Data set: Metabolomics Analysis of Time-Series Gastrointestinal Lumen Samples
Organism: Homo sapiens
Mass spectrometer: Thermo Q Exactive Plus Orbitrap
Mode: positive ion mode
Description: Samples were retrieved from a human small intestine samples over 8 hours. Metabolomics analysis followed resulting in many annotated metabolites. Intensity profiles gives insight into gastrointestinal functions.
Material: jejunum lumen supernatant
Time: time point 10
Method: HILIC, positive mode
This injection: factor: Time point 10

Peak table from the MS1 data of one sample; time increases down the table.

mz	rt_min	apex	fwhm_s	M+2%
84.1261	5.67	3.1e5	4	-
201.1027	5.68	1.9e6	3	-
199.0831	5.68	1.2e6	3	-
466.3172	5.68	1.0e6	4	-
355.2639	5.68	5.9e5	2	-
181.0725	5.68	5.6e5	3	-
470.2662	5.68	3.5e5	3	-
168.1024	5.69	2.9e5	5	-
117.0750	5.70	3.4e5	2	-
160.2010	5.70	3.3e5	3	-
312.1310	5.70	1.6e6	3	-
246.1343	5.70	1.1e6	9	-
146.9807	5.70	7.8e5	41	-
384.1511	5.70	5.0e5	3	-
120.0810	5.70	4.4e5	3	-
476.2783	5.70	3.5e5	2	-
182.0818	5.70	3.2e5	6	-
88.0759	5.71	2.8e6	3	-
495.3806	5.71	1.5e6	20	-
247.1447	5.71	1.3e6	2	-
548.3445	5.71	1.0e6	2	-
139.0254	5.71	9.3e5	13	-
374.2548	5.71	7.4e5	3	-
61.0400	5.71	3.7e5	34	-
195.1232	5.71	3.5e5	36	-
438.2989	5.71	3.5e5	2	-
500.3596	5.72	3.2e5	3	-
288.1239	5.73	1.6e6	2	-
546.3290	5.73	4.9e5	4	-
404.3017	5.73	3.6e5	2	-
534.3206	5.73	3.5e5	2	-
538.3212	5.74	1.8e6	2	-
144.9825	5.74	1.6e6	13	-
573.3584	5.74	8.6e5	2	-
601.3903	5.74	7.5e5	2	-
578.3141	5.74	4.9e5	2	-
214.1504	5.74	3.7e5	5	-
442.2812	5.74	3.5e5	5	-
358.2712	5.74	3.4e5	4	-
194.1856	5.74	2.8e5	3	-
330.2284	5.74	5.8e5	2	-
468.2506	5.74	4.2e5	3	-
196.0975	5.75	1.7e6	4	-
127.0393	5.75	1.2e6	3	-
104.1072	5.75	1.0e6	4	-
270.1556	5.75	6.4e5	4	-
137.0714	5.75	6.3e5	24	-
219.1133	5.75	6.2e5	4	-
338.3427	5.75	5.1e5	35	-
486.2837	5.75	4.9e5	4	-
156.0520	5.75	3.8e5	8	-
123.1000	5.75	3.3e5	37	-
228.1967	5.75	3.2e5	36	-
99.0443	5.75	3.0e5	3	-
154.0867	5.76	1.7e6	5	-
245.0597	5.76	1.3e6	4	-
88.1123	5.76	9.3e5	15	-
329.0853	5.76	7.9e5	3	-
204.0873	5.76	6.9e5	4	-
298.1868	5.76	6.0e5	4	-
596.3805	5.76	5.5e5	2	-
253.1290	5.76	4.9e5	3	-
290.1177	5.76	3.4e5	5	-
531.3117	5.77	1.1e6	2	-
590.3551	5.77	4.4e5	3	-
478.2986	5.77	2.8e5	2	-
462.3225	5.78	2.3e6	3	-
446.2912	5.78	1.9e6	3	-
74.0966	5.78	1.6e6	3	-
742.4657	5.78	9.0e5	2	-
508.3399	5.78	7.1e5	5	-
337.1878	5.78	5.8e5	2	-
428.2807	5.78	4.2e5	3	-
222.1132	5.78	3.9e5	10	-
480.2794	5.78	3.0e5	2	-
444.3119	5.78	2.9e5	3	-
480.3333	5.78	2.0e6	4	-
77.0388	5.78	1.6e6	17	-
120.0811	5.78	7.0e5	2	-
278.1618	5.78	4.1e5	3	-
728.4864	5.78	4.0e5	2	-
166.0867	5.78	3.6e5	13	-
382.1987	5.78	3.0e5	2	-
525.3920	5.79	3.8e5	3	-
529.3313	5.79	3.4e5	2	-
243.1345	5.80	6.0e5	4	-
83.0606	5.81	2.7e6	3	-
483.3266	5.81	2.4e6	2	-
484.3104	5.81	1.5e6	2	-
90.0916	5.81	1.3e6	3	-
627.3883	5.81	1.1e6	3	-
462.2626	5.81	5.3e5	2	-
613.3863	5.81	5.3e5	2	-
534.3200	5.81	4.3e5	2	-
572.2717	5.81	3.7e5	2	-
630.4133	5.81	2.9e5	2	-
466.3176	5.82	1.8e6	3	-
579.2786	5.82	1.5e6	2	-
238.1080	5.82	5.4e5	3	-
510.3204	5.82	4.9e5	3	-
516.3002	5.82	3.7e5	4	-
88.0759	5.82	2.7e6	3	-
271.1297	5.82	2.1e6	3	-
312.1299	5.82	9.2e5	4	-
430.2963	5.82	9.1e5	3	-
511.3761	5.82	4.0e5	3	-
165.1027	5.83	1.2e6	3	-
480.3100	5.83	6.9e5	2	-
566.2248	5.83	4.4e5	2	-
594.2562	5.83	2.9e5	2	-
546.2557	5.84	5.8e5	2	-
340.1613	5.84	3.0e5	4	-
141.0007	5.85	2.6e6	125	-
130.0978	5.85	1.1e6	2	-
214.0343	5.85	6.2e5	10	-
528.3196	5.85	5.8e5	3	-
702.4203	5.85	3.9e5	3	-
200.0923	5.85	2.9e5	3	-
83.0606	5.85	2.6e6	5	-
208.0974	5.85	6.0e5	6	-
204.0660	5.85	3.9e5	3	-
478.2942	5.86	8.2e5	2	-
135.1019	5.86	5.6e5	37	-
126.0666	5.86	3.6e5	3	-
232.1550	5.87	2.3e6	3	-
628.3149	5.87	1.1e6	2	-
260.1614	5.87	6.6e5	2	-
475.3084	5.87	4.5e5	3	-
244.0975	5.87	4.2e5	29	-
100.0508	5.87	3.5e5	3	-
498.2897	5.88	1.5e6	2	-
454.2940	5.88	1.4e6	2	-
480.2792	5.88	9.0e5	3	-
839.2644	5.88	5.3e5	4	-
508.3758	5.88	3.7e5	9	-
494.3600	5.88	3.1e5	15	-
102.1280	5.89	9.5e5	7	-
591.3689	5.89	1.0e6	3	-
177.0551	5.89	9.7e5	24	-
112.0872	5.89	7.7e5	3	-
70.0653	5.89	7.3e5	3	-
247.1673	5.89	5.6e5	25	-
60.0641	5.89	5.2e5	36	-
158.1180	5.89	4.1e5	3	-
442.2348	5.89	3.2e5	2	-
554.3927	5.90	2.1e6	3	5
561.3589	5.90	7.9e5	3	-
137.1418	5.90	6.3e5	3	-
505.2421	5.90	5.0e5	3	-
285.1856	5.90	5.0e5	2	-
512.3363	5.90	4.1e5	2	11
74.0966	5.91	1.7e6	9	-
180.1023	5.91	1.0e6	3	-
560.3459	5.91	6.1e5	3	-
83.0605	5.92	2.4e6	7	-
166.0728	5.92	9.4e5	3	-
388.2926	5.92	3.0e5	3	-
402.3085	5.93	1.2e6	3	-
88.1123	5.93	7.5e5	3	-
389.3130	5.93	6.0e5	3	-
478.2481	5.93	5.0e5	2	-
807.2744	5.93	3.9e5	5	-
151.0969	5.93	3.4e5	36	-
79.0214	5.94	3.3e5	38	-
118.0865	5.94	7.0e5	20	-
277.1191	5.94	6.2e5	3	-
476.2783	5.94	4.4e5	2	-
241.2041	5.96	7.4e5	2	-
462.2861	5.96	4.3e5	3	-
204.0660	5.98	7.5e5	3	-
210.1132	5.98	6.3e5	5	-
189.1603	5.98	5.4e5	3	-
516.3003	5.98	3.5e5	4	-
480.3334	5.98	3.4e5	3	-
112.0508	5.98	1.8e6	3	-
352.1670	5.98	8.5e5	2	-
512.3361	5.98	4.8e5	3	-
699.4372	5.98	4.1e5	2	-
508.3131	5.98	3.6e5	2	-
472.3148	5.99	1.1e6	2	-
60.0447	5.99	8.1e5	4	-
88.1123	5.99	7.4e5	10	-
357.3008	5.99	7.1e5	2	-
271.0821	5.99	6.5e5	3	-
205.0978	5.99	3.8e5	3	-
448.3069	6.00	2.3e6	3	-
511.3756	6.00	1.5e6	3	-
214.1502	6.00	4.9e5	6	-
482.3124	6.00	4.8e5	3	-
488.2995	6.00	4.4e5	2	-
483.3440	6.01	1.4e6	3	8
572.2717	6.01	7.3e5	3	-
510.3550	6.01	4.7e5	3	-
524.3711	6.01	4.1e5	3	-
263.2377	6.01	2.3e6	3	-
74.0966	6.01	1.9e6	6	-
77.0388	6.01	1.6e6	7	-
346.2234	6.01	7.1e5	3	-
499.3279	6.01	4.8e5	3	-
477.2611	6.01	4.7e5	3	-
500.3459	6.01	4.1e5	2	-
570.3650	6.01	3.8e5	2	-
496.2742	6.01	3.6e5	3	-
701.3735	6.03	1.7e6	3	-
337.2745	6.03	1.5e6	3	-
724.4498	6.03	1.1e6	3	-
440.2322	6.03	8.8e5	3	-
245.2272	6.03	5.2e5	3	-
77.3778	6.03	4.3e5	3	-
679.3917	6.03	3.3e5	2	-
661.3812	6.03	2.9e5	2	-
342.1556	6.03	4.0e5	13	-
717.3472	6.03	3.4e5	3	-
74.0602	6.03	3.2e5	4	-
102.1280	6.04	8.4e5	4	-
199.1082	6.04	6.2e5	2	-
111.0919	6.04	5.6e5	29	-
74.0966	6.05	2.1e6	2	-
694.4026	6.05	1.3e6	2	-
450.1614	6.05	7.9e5	3	-
478.1931	6.05	7.5e5	3	-
353.2695	6.05	6.6e5	2	-
214.1463	6.05	5.8e5	13	-
699.3581	6.05	4.9e5	2	-
214.0362	6.05	4.1e5	2	-
528.2997	6.05	3.8e5	3	-
455.1172	6.05	3.4e5	2	-
220.0974	6.06	3.6e5	4	-
633.3585	6.06	3.0e5	2	-
316.1301	6.06	4.7e5	3	-
264.1463	6.07	1.4e6	3	-
304.1876	6.07	9.0e5	2	-
287.1011	6.07	5.1e5	3	-
452.2784	6.07	3.2e5	2	-
412.2858	6.07	3.1e5	3	56
83.0606	6.08	2.2e6	5	-
118.0655	6.08	2.2e6	3	-
140.0710	6.08	2.0e6	4	-
196.0975	6.08	1.9e6	6	-
323.1722	6.08	1.1e6	3	-
309.1566	6.08	9.1e5	3	5
545.2908	6.08	8.0e5	2	-
147.0768	6.08	7.9e5	3	-
130.0502	6.08	7.1e5	3	-
438.2709	6.08	3.5e5	3	-
508.3129	6.08	3.2e5	4	-
91.0545	6.08	2.9e5	4	-
701.3736	6.09	1.4e6	3	-
208.0974	6.09	1.4e6	3	-
60.0447	6.09	7.9e5	12	-
147.0444	6.09	3.8e5	3	-
529.2954	6.09	3.2e5	2	-
113.1076	6.09	3.0e5	25	-
355.2852	6.10	2.0e6	3	-
263.2377	6.10	9.0e5	3	-
724.4500	6.10	7.5e5	2	-
168.1024	6.10	7.4e5	5	-
337.2746	6.10	4.0e5	3	-
492.1877	6.11	1.5e6	3	5
588.3619	6.11	1.0e6	3	-
415.2922	6.11	6.3e5	3	-
520.2192	6.11	4.5e5	4	-
182.0679	6.11	2.9e5	3	-
344.1900	6.11	4.5e5	3	-
83.0606	6.12	2.0e6	10	-
112.0508	6.12	1.4e6	3	-
282.1457	6.12	8.7e5	3	-
694.4026	6.12	7.0e5	2	-
235.1196	6.12	6.1e5	3	-
353.2696	6.12	3.1e5	2	-
138.0554	6.12	3.0e5	3	-
228.0983	6.12	2.9e5	2	-
484.2917	6.13	1.1e6	3	-
118.0865	6.13	7.8e5	6	-
214.0323	6.13	6.4e5	7	-
222.1132	6.13	4.4e5	7	-
344.2077	6.13	4.2e5	3	-
505.0991	6.13	3.1e5	3	-
488.2992	6.13	3.0e5	2	-
336.1449	6.14	3.6e5	2	-
74.0966	6.15	2.4e6	6	-
257.1867	6.15	1.1e6	3	-
254.1031	6.15	1.0e6	2	-
113.1076	6.15	3.6e5	8	-
530.3161	6.15	2.5e6	2	4
161.0925	6.15	1.7e6	3	-
512.3054	6.15	1.2e6	2	-
369.1190	6.15	1.2e6	24	-
494.2949	6.15	7.6e5	2	-
88.1123	6.15	7.0e5	8	-
491.1674	6.15	6.6e5	3	-
575.3745	6.15	5.9e5	2	-
144.0659	6.15	5.1e5	3	-
476.2844	6.15	4.1e5	2	-
346.2057	6.15	2.8e5	2	-
516.3004	6.16	2.6e6	3	5
498.2898	6.16	1.4e6	3	-
480.2791	6.16	6.0e5	3	-
406.2346	6.16	4.1e5	5	-
561.3581	6.16	3.7e5	3	-
416.3174	6.16	2.9e5	3	-
535.1098	6.17	8.6e5	3	-
273.1454	6.17	8.2e5	3	-
506.3089	6.17	5.3e5	5	-
414.1768	6.18	8.1e5	17	-
214.1455	6.18	5.6e5	7	-
334.2135	6.18	4.0e5	2	-
259.1482	6.18	4.0e5	34	-
168.0660	6.18	3.8e5	4	-
614.4284	6.18	3.2e5	3	-
126.0666	6.18	3.0e5	3	-
509.2395	6.18	3.0e5	3	-
88.0759	6.19	2.7e6	11	-
656.3678	6.19	7.9e5	3	-
344.1901	6.19	3.1e5	2	-
309.1818	6.20	4.5e5	4	-
106.0866	6.20	7.3e5	4	-
154.0867	6.20	4.0e5	4	-
357.1819	6.20	3.5e5	4	-
265.1778	6.21	7.4e5	14	-
214.1059	6.21	5.1e5	18	-
428.2809	6.21	3.9e5	3	-
587.3745	6.21	3.2e5	2	-
74.0966	6.22	2.7e6	5	-
550.1935	6.22	1.1e6	2	-
482.3126	6.22	1.0e6	2	-
611.3457	6.22	7.3e5	3	12
303.2400	6.22	7.1e5	3	-
464.3019	6.22	6.9e5	3	-
512.2688	6.22	6.8e5	3	-
111.0920	6.22	6.6e5	7	-
86.0966	6.22	5.8e5	3	-
235.1295	6.22	5.0e5	2	-
342.2398	6.22	5.0e5	3	-
446.2916	6.22	3.6e5	3	-
489.3660	6.22	3.6e5	2	-
160.0972	6.23	9.5e5	3	-
118.0865	6.23	8.6e5	6	-
60.0447	6.23	6.7e5	3	-
214.1497	6.23	5.0e5	6	-
224.1287	6.24	1.3e6	3	-
780.4309	6.24	1.3e6	2	-
139.1233	6.24	4.7e5	18	-
199.1082	6.24	4.6e5	2	-
513.3808	6.24	4.6e5	2	-
120.0810	6.24	3.3e5	2	-
730.4654	6.24	1.3e6	2	14
504.2729	6.24	4.0e5	3	-
489.3017	6.24	2.9e5	2	-
118.0654	6.25	2.7e6	18	-
469.1067	6.26	5.3e5	5	-
120.8335	6.27	2.8e6	4	-
116.8277	6.27	2.6e6	4	-
115.0545	6.27	2.4e6	4	-
120.8363	6.27	1.8e6	4	-
112.0768	6.27	1.7e6	4	-
131.0858	6.27	1.4e6	2	-
165.0703	6.27	1.3e6	4	-
107.5741	6.27	1.3e6	4	-
117.0701	6.27	1.1e6	4	-
121.0844	6.27	7.3e5	4	-
116.0623	6.27	7.2e5	2	-
194.1094	6.27	7.0e5	3	-
154.0780	6.27	6.9e5	2	-
121.0870	6.27	5.3e5	4	-
103.0712	6.27	4.4e5	4	-
213.1644	6.27	4.3e5	3	-
195.1175	6.27	4.2e5	4	-
107.8227	6.27	3.8e5	5	-
117.0786	6.27	3.7e5	4	-
112.0743	6.27	2.5e6	4	-
143.0859	6.27	2.3e6	4	-
129.0702	6.27	2.2e6	4	-
157.1015	6.27	2.1e6	4	-
107.5717	6.27	2.0e6	4	-
145.1015	6.27	1.9e6	3	-
116.8304	6.27	1.8e6	4	-
169.1016	6.27	1.7e6	4	-
179.0860	6.27	1.4e6	4	-
159.1172	6.27	1.2e6	3	-
171.1172	6.27	1.2e6	3	-
227.1437	6.27	1.1e6	3	-
153.0702	6.27	9.8e5	4	-
95.0857	6.27	9.0e5	3	-
81.0700	6.27	7.9e5	3	-
112.3252	6.27	7.9e5	4	-
319.2429	6.27	7.8e5	3	-
156.0937	6.27	7.0e5	3	-
211.1488	6.27	6.7e5	3	-
181.1016	6.27	6.6e5	4	-
130.0780	6.27	6.3e5	2	-
178.0781	6.27	4.2e5	2	-
168.0937	6.27	4.0e5	3	-
112.3276	6.27	3.9e5	4	-
103.0544	6.27	3.7e5	4	-
193.1017	6.27	3.6e5	3	-
142.0780	6.28	2.3e6	4	-
155.0859	6.28	1.8e6	4	-
119.0858	6.28	1.7e6	4	-
183.1173	6.28	1.6e6	4	-
